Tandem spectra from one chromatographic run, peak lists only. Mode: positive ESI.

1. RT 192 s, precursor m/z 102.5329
* 56.9655, 100.00%
* 70.0131, 12.78%
* 79.0184, 45.26%
* 88.0236, 18.36%

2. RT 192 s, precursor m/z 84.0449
* 55.0549, 0.61%
* 56.0502, 25.27%
* 57.0705, 1.29%
* 60.9583, 1.46%
* 84.0448, 100.00%

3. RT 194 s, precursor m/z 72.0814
* 53.0392, 1.48%
* 55.0185, 2.12%
* 55.0549, 41.92%
* 56.0501, 1.99%
* 57.0580, 13.23%
* 72.0813, 100.00%

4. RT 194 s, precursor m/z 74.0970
* 56.0502, 12.18%
* 57.0342, 4.68%
* 57.0706, 1.51%
* 74.0969, 100.00%

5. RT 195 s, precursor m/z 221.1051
* 84.9601, 1.60%
* 90.9770, 34.23%
* 138.9639, 1.49%
* 156.9741, 12.94%
* 174.9847, 100.00%
* 175.0273, 1.90%
* 179.9902, 6.26%
* 198.0008, 44.48%

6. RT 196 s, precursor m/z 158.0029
* 56.9655, 3.63%
* 78.9975, 22.88%
* 97.0079, 67.19%
* 106.9921, 59.77%
* 112.0760, 2.40%
* 120.0236, 5.10%
* 125.0025, 100.00%
* 130.0079, 6.66%
* 148.0182, 6.89%
* 158.0029, 3.20%

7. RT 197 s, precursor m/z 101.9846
* 56.9655, 100.00%
* 61.0079, 1.30%
* 70.0131, 14.42%
* 79.0184, 54.30%
* 88.0235, 22.00%

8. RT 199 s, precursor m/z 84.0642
* 55.0548, 2.24%
* 56.0502, 100.00%
* 57.0706, 16.02%

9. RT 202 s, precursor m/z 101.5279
* 56.9654, 100.00%
* 61.0078, 1.41%
* 70.0131, 20.59%
* 79.0183, 56.64%
* 88.0235, 15.42%

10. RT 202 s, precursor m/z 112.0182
* 56.9654, 51.07%
* 61.0403, 24.74%
* 68.0080, 34.13%
* 70.9422, 9.16%
* 77.0133, 74.22%
* 84.0811, 5.26%
* 86.0185, 30.71%
* 89.0022, 100.00%
* 98.0075, 74.76%
* 100.0295, 4.78%

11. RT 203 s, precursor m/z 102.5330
* 56.9655, 100.00%
* 70.0131, 14.22%
* 79.0183, 42.24%
* 88.0235, 26.10%

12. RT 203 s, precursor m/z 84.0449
* 56.0502, 22.64%
* 57.0706, 5.93%
* 60.9584, 1.36%
* 84.0448, 100.00%

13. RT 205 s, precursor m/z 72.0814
* 53.0393, 1.63%
* 55.0186, 0.92%
* 55.0550, 53.52%
* 56.0503, 2.26%
* 57.0580, 16.24%
* 69.9129, 1.45%
* 72.0813, 100.00%

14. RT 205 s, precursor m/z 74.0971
* 56.0502, 11.11%
* 57.0342, 4.10%
* 57.0705, 1.42%
* 74.0970, 100.00%

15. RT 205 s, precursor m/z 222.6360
* 72.0813, 22.35%
* 158.9695, 6.03%
* 174.9847, 3.99%
* 176.9804, 100.00%
* 181.9856, 6.99%
* 193.1226, 1.33%
* 194.9909, 13.90%
* 199.9964, 68.85%
* 211.1275, 1.71%
* 212.0953, 2.16%

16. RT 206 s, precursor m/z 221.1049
* 90.9770, 32.10%
* 138.9635, 1.74%
* 156.9740, 11.68%
* 174.9847, 100.00%
* 175.0255, 2.71%
* 179.9901, 7.74%
* 198.0007, 40.33%

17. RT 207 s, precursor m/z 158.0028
* 56.9654, 4.17%
* 78.9975, 22.81%
* 97.0079, 64.70%
* 106.9921, 60.45%
* 112.0757, 2.58%
* 120.0237, 4.75%
* 125.0025, 100.00%
* 130.0078, 7.27%
* 148.0183, 6.99%
* 158.0033, 3.31%

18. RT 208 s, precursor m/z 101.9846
* 56.9655, 100.00%
* 70.0131, 15.20%
* 79.0184, 53.32%
* 88.0235, 26.81%
* 97.0285, 1.02%

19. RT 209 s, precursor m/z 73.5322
* 55.0550, 7.60%
* 56.0502, 100.00%
* 56.0583, 59.25%
* 57.0342, 47.94%
* 58.0613, 8.15%
* 61.6407, 4.67%
* 71.0297, 6.38%

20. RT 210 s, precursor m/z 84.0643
* 56.0502, 100.00%
* 57.0705, 37.91%
* 60.9583, 3.00%
* 67.0549, 3.37%

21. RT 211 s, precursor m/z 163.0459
* 76.9283, 2.99%
* 80.9455, 23.44%
* 84.9601, 8.87%
* 98.9557, 6.63%
* 116.9662, 40.87%
* 122.0192, 6.43%
* 138.0340, 7.38%
* 139.9820, 69.19%
* 140.0296, 100.00%
* 163.0456, 47.78%

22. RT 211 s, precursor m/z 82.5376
* 53.0392, 4.93%
* 55.0549, 100.00%
* 56.0501, 4.03%
* 56.9654, 36.47%
* 58.9613, 4.06%
* 71.0297, 40.41%
* 72.9998, 3.54%
* 80.0347, 5.22%

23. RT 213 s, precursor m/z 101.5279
* 56.9654, 100.00%
* 61.0078, 1.50%
* 70.0131, 19.20%
* 79.0183, 55.08%
* 88.0235, 14.47%

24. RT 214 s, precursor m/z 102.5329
* 56.9654, 100.00%
* 70.0130, 13.23%
* 79.0183, 44.70%
* 88.0234, 20.92%
* 97.0289, 1.21%

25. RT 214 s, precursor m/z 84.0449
* 56.0502, 22.90%
* 57.0706, 2.01%
* 60.9583, 0.57%
* 84.0448, 100.00%

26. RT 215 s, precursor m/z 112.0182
* 56.9654, 52.44%
* 61.0403, 24.43%
* 68.0080, 34.79%
* 77.0133, 78.27%
* 84.0810, 8.75%
* 86.0185, 36.87%
* 88.0044, 4.80%
* 89.0023, 100.00%
* 98.0075, 57.67%
* 100.0286, 4.58%

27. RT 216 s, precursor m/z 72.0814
* 53.0393, 1.63%
* 55.0185, 1.83%
* 55.0549, 42.26%
* 56.0502, 1.98%
* 57.0580, 10.71%
* 72.0813, 100.00%

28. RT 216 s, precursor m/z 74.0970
* 56.0501, 10.30%
* 57.0342, 3.78%
* 57.0705, 1.49%
* 74.0969, 100.00%

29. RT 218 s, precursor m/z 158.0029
* 56.9655, 4.03%
* 78.9975, 23.45%
* 97.0079, 65.92%
* 106.9921, 57.32%
* 112.0759, 2.29%
* 120.0237, 5.47%
* 125.0025, 100.00%
* 130.0078, 8.29%
* 148.0184, 9.10%
* 158.0028, 3.49%

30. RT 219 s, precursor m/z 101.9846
* 56.9655, 100.00%
* 70.0131, 14.65%
* 79.0183, 54.59%
* 88.0235, 21.26%

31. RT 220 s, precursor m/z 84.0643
* 56.0502, 100.00%
* 57.0704, 2.18%
* 60.9583, 2.24%
* 67.0548, 1.98%

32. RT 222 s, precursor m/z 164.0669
* 56.9654, 7.67%
* 82.0142, 20.18%
* 100.0246, 100.00%
* 117.9661, 8.35%
* 118.0351, 25.46%
* 123.0404, 14.12%
* 129.0385, 14.95%
* 140.0298, 7.26%
* 140.9821, 16.93%
* 141.0247, 43.70%

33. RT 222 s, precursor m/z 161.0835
* 56.9654, 22.94%
* 60.9583, 10.00%
* 84.9602, 21.17%
* 88.9529, 5.19%
* 97.9917, 4.68%
* 113.9638, 11.95%
* 114.9713, 14.83%
* 120.0234, 11.47%
* 137.9868, 22.80%
* 138.0340, 100.00%

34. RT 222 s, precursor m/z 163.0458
* 80.9455, 26.64%
* 84.9601, 9.78%
* 98.9558, 7.24%
* 116.9663, 46.00%
* 122.0193, 5.34%
* 129.0385, 3.98%
* 138.0340, 6.77%
* 139.9820, 80.32%
* 140.0297, 100.00%
* 163.0457, 48.78%

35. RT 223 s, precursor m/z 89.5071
* 61.0291, 25.68%
* 70.0657, 3.84%
* 72.0450, 8.50%
* 72.0813, 100.00%

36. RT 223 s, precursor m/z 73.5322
* 56.0502, 100.00%
* 56.0582, 13.38%
* 57.0341, 43.77%
* 57.0706, 8.26%

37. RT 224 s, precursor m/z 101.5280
* 56.9654, 100.00%
* 61.0079, 2.06%
* 70.0131, 20.54%
* 79.0183, 57.52%
* 88.0235, 15.56%

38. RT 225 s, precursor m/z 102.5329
* 56.9655, 100.00%
* 70.0131, 10.19%
* 79.0184, 41.50%
* 88.0235, 17.91%

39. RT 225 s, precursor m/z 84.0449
* 56.0502, 22.31%
* 84.0448, 100.00%

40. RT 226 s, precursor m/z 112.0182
* 56.9654, 47.53%
* 61.0403, 24.08%
* 68.0080, 29.42%
* 70.9424, 5.53%
* 77.0133, 82.91%
* 79.0507, 4.79%
* 86.0185, 28.61%
* 88.0044, 4.74%
* 89.0023, 100.00%
* 98.0075, 58.35%

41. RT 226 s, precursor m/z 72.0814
* 53.0394, 0.92%
* 55.0186, 1.22%
* 55.0549, 37.18%
* 56.0501, 1.07%
* 57.0580, 11.56%
* 72.0813, 100.00%

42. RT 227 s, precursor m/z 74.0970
* 56.0502, 10.46%
* 57.0342, 3.93%
* 57.0705, 1.46%
* 74.0969, 100.00%

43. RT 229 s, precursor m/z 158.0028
* 56.9655, 4.32%
* 78.9975, 23.63%
* 97.0079, 64.70%
* 106.9921, 59.47%
* 112.1121, 2.98%
* 120.0236, 5.60%
* 125.0025, 100.00%
* 130.0078, 9.09%
* 148.0183, 10.16%
* 158.0028, 3.94%

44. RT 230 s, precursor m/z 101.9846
* 56.9655, 100.00%
* 70.0131, 14.94%
* 79.0183, 54.83%
* 88.0235, 24.46%

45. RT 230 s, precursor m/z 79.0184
* 56.9656, 25.81%
* 60.1509, 5.38%
* 61.0113, 23.19%
* 63.9106, 5.94%
* 63.9983, 54.74%
* 71.0540, 22.67%
* 79.0217, 100.00%

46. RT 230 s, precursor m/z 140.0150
* 56.9655, 27.03%
* 57.9355, 2.21%
* 74.0969, 100.00%
* 80.9457, 2.50%
* 94.0650, 1.33%
* 95.0853, 1.43%
* 114.0890, 7.79%
* 116.9653, 14.36%
* 116.9725, 7.73%
* 122.0604, 1.21%

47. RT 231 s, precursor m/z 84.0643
* 56.0502, 100.00%
* 67.0548, 2.75%
* 70.1039, 7.20%

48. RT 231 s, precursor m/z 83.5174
* 55.0550, 16.34%
* 56.0501, 100.00%
* 62.9750, 9.72%

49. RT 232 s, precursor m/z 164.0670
* 82.0142, 18.18%
* 100.0245, 100.00%
* 117.9660, 6.06%
* 118.0349, 24.91%
* 123.0403, 15.53%
* 136.0756, 5.70%
* 140.0295, 8.95%
* 140.9821, 11.74%
* 141.0246, 36.77%
* 141.0502, 6.97%

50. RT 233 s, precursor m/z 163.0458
* 76.9284, 2.59%
* 80.9455, 17.58%
* 84.9601, 6.47%
* 98.9559, 5.11%
* 116.9662, 28.83%
* 122.0191, 6.56%
* 138.0337, 5.84%
* 139.9820, 55.32%
* 140.0296, 100.00%
* 163.0456, 47.12%

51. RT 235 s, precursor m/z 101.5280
* 56.9654, 100.00%
* 61.0077, 1.74%
* 70.0131, 19.53%
* 79.0183, 54.54%
* 88.0235, 14.98%

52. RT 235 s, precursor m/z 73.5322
* 56.0501, 100.00%
* 56.0583, 18.01%
* 56.9403, 5.14%
* 57.0342, 42.43%
* 71.0297, 4.65%
* 71.3125, 8.56%

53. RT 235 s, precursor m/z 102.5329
* 56.9655, 100.00%
* 70.0131, 13.00%
* 79.0183, 43.92%
* 88.0235, 19.23%

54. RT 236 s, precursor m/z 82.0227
* 56.9655, 100.00%
* 71.0296, 1.27%
* 74.9759, 1.44%
* 79.0185, 2.54%

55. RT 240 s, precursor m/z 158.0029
* 56.9655, 3.75%
* 78.9975, 23.23%
* 97.0079, 66.46%
* 106.9922, 58.20%
* 112.1122, 3.41%
* 120.0239, 5.01%
* 125.0025, 100.00%
* 130.0079, 8.75%
* 148.0184, 9.86%
* 158.0028, 3.93%

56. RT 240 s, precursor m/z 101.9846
* 56.9655, 100.00%
* 70.0131, 14.53%
* 79.0184, 50.49%
* 88.0236, 24.68%
* 97.0288, 1.77%

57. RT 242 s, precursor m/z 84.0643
* 56.0502, 100.00%
* 57.0706, 2.24%

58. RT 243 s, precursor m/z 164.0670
* 82.0142, 16.31%
* 100.0247, 100.00%
* 116.9662, 3.48%
* 117.9660, 3.52%
* 118.0351, 30.98%
* 123.0404, 15.95%
* 140.0296, 9.24%
* 140.9824, 9.45%
* 141.0247, 41.33%
* 164.0702, 5.65%

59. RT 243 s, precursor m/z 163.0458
* 76.9285, 2.67%
* 80.9455, 16.71%
* 84.9601, 7.53%
* 98.9559, 5.19%
* 116.9663, 24.41%
* 122.0192, 6.12%
* 138.0340, 7.61%
* 139.9821, 46.19%
* 140.0297, 100.00%
* 163.0458, 52.05%

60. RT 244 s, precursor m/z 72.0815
* 53.0393, 2.10%
* 55.0186, 2.56%
* 55.0550, 33.94%
* 56.0502, 1.04%
* 57.0581, 10.21%
* 72.0813, 100.00%

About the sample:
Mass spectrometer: Q Exactive Plus
Preparation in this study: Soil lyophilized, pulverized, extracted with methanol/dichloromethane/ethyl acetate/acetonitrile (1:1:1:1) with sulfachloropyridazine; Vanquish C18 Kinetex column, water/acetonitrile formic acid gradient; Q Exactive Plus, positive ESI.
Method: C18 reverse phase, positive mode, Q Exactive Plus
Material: backyard soil
Setting: city: Knoxville
Extract: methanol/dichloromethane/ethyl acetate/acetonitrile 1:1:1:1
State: TN
Project: Universtiy of Oklahoma USA soils 2019
Tags: soil, citizen science
